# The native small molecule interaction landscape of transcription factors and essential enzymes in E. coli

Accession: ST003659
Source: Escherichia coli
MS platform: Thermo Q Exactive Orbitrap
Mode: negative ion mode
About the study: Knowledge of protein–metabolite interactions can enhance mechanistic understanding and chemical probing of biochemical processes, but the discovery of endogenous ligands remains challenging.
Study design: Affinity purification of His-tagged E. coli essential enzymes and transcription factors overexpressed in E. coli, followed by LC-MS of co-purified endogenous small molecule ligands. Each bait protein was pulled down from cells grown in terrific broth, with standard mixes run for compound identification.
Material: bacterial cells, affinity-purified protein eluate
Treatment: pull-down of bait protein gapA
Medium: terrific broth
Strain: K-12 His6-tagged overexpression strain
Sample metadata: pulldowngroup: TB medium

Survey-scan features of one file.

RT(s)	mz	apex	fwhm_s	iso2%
496	364.270	4.1e5	8	-
496	385.259	2.4e5	35	-
496	405.250	1.9e5	16	-
496	389.218	1.6e5	59	-
499	193.071	2.5e6	6	-
499	330.291	2.3e6	54	-
499	267.091	2.2e6	6	-
499	165.040	1.9e6	6	-
499	251.059	5.9e5	6	-
499	149.008	5.2e5	7	-
499	268.090	2.4e5	6	-
499	194.071	2.2e5	5	-
499	166.039	1.9e5	6	-
499	513.343	1.6e5	5	-
501	269.087	2.1e5	5	-
502	397.332	3.5e5	6	-
504	205.159	6.6e6	5	-
504	897.549	1.4e6	6	16
504	941.575	1.4e6	6	16
504	853.523	1.4e6	6	-
504	985.601	1.2e6	6	21
504	1029.627	9.6e5	6	19
504	809.497	9.2e5	6	-
504	1073.654	6.7e5	5	24
504	765.470	5.6e5	6	-
504	1117.679	3.8e5	5	-
504	297.047	3.7e5	6	-
504	357.283	3.2e5	27	-
504	1161.706	2.6e5	5	-
504	325.311	1.9e5	8	-
504	721.445	1.9e5	5	-
504	336.327	1.5e5	9	-
505	329.288	1.1e7	54	-
506	327.308	1.3e7	25	3
506	331.284	4.8e5	49	-
506	301.165	1.4e5	26	-
508	391.234	4.8e5	40	-
508	955.590	2.2e5	5	-
508	911.565	2.2e5	5	-
508	999.617	1.6e5	6	-
509	345.283	3.3e5	35	-
509	867.538	2.0e5	5	-
509	823.513	1.7e5	5	-
511	387.275	2.0e6	32	-
511	327.272	3.7e5	47	-
511	343.267	2.9e5	33	-
511	194.905	1.8e5	12	-
511	401.327	1.7e5	36	-
512	615.374	2.3e5	5	-
513	219.175	1.6e6	9	-
513	449.221	2.7e5	36	-
513	571.348	2.1e5	5	-
513	330.255	1.6e5	47	-
515	405.286	3.2e7	42	2
515	331.267	5.2e6	49	3
515	407.265	1.5e6	51	-
515	465.252	9.7e5	57	-
515	172.957	8.7e5	40	-
515	403.270	7.9e5	49	-
515	154.946	5.9e5	41	-
515	226.986	3.4e5	84	-
515	463.238	1.6e5	51	-
515	108.995	1.5e5	22	-
515	327.236	1.5e5	46	-
516	169.031	4.8e5	54	-
516	419.265	3.0e5	36	-
516	389.272	2.5e5	58	-
516	467.285	1.9e5	54	-
517	168.998	1.3e6	64	-
518	339.326	1.2e6	6	-
519	387.239	1.4e5	47	-
520	425.363	4.5e5	8	-
520	419.301	3.4e5	50	-
520	466.254	2.9e5	41	-
520	702.507	2.4e5	42	-
522	407.283	1.8e6	42	-
522	150.988	8.4e5	73	-
522	329.251	6.9e5	46	-
522	152.967	2.5e5	55	-
522	333.263	1.9e5	36	-
523	167.019	8.9e5	74	-
523	507.478	2.9e5	9	-
523	437.240	2.0e5	34	-
523	169.998	1.5e5	43	-
524	321.192	2.9e5	10	-
524	432.296	2.8e5	37	-
524	447.242	2.0e5	44	-
525	367.197	3.4e5	8	-
525	465.270	2.8e5	51	-
526	481.283	2.5e5	57	-
526	467.231	2.3e5	31	-
526	541.250	1.7e5	54	-
527	433.316	2.5e5	56	-
529	175.060	1.8e5	95	-
531	523.239	1.8e5	66	-
532	697.291	7.1e6	5	-
532	681.296	4.1e6	5	-
532	479.304	2.7e6	56	-
532	447.133	2.0e6	5	-
532	403.306	1.9e6	41	-
532	901.445	1.1e6	5	-
532	477.325	7.4e5	56	-
532	408.285	6.1e5	38	-
532	1041.584	6.0e5	5	-
532	443.242	4.1e5	50	-
532	501.229	3.3e5	64	-
532	385.295	2.4e5	56	-
532	376.260	2.0e5	50	-
532	553.322	1.9e5	53	-
532	717.569	1.6e5	49	-
532	409.244	1.6e5	56	-
532	703.511	1.4e5	21	-
533	462.295	1.9e5	59	-
534	433.244	1.9e5	66	-
535	445.240	1.7e5	61	-
540	375.257	9.4e5	37	-
540	483.262	6.9e5	56	-
540	461.294	6.0e5	57	-
540	391.288	5.6e5	79	-
540	793.568	4.4e5	51	-
540	353.342	3.7e5	6	-
540	613.289	1.6e5	22	-
541	453.270	1.1e6	64	-
541	470.260	1.6e5	65	-
546	186.113	1.6e5	435	-
546	281.248	1.5e5	12	-
547	250.144	3.1e5	6	-
549	369.241	1.4e5	28	-
553	611.309	1.5e5	15	-
554	454.272	3.1e5	42	-
554	794.571	2.0e5	50	-
557	435.260	7.4e5	47	-
559	511.257	8.7e5	57	-
560	753.545	1.4e5	8	-
561	436.263	2.2e5	46	-
568	527.322	3.0e5	8	-
568	265.030	2.1e5	22	-
568	794.570	1.8e5	23	-
568	343.158	1.4e5	23	-
569	242.176	6.7e5	5	-
569	825.107	5.4e5	5	-
569	231.123	1.5e5	49	-
569	587.255	1.4e5	30	-
570	451.544	1.8e5	46	-
570	451.031	1.6e5	21	-
570	541.338	1.4e5	20	-
570	303.108	1.4e5	79	-
574	439.246	1.5e5	69	-
577	299.186	1.4e5	86	-
582	367.357	8.8e5	10	-
582	611.309	1.4e5	21	-
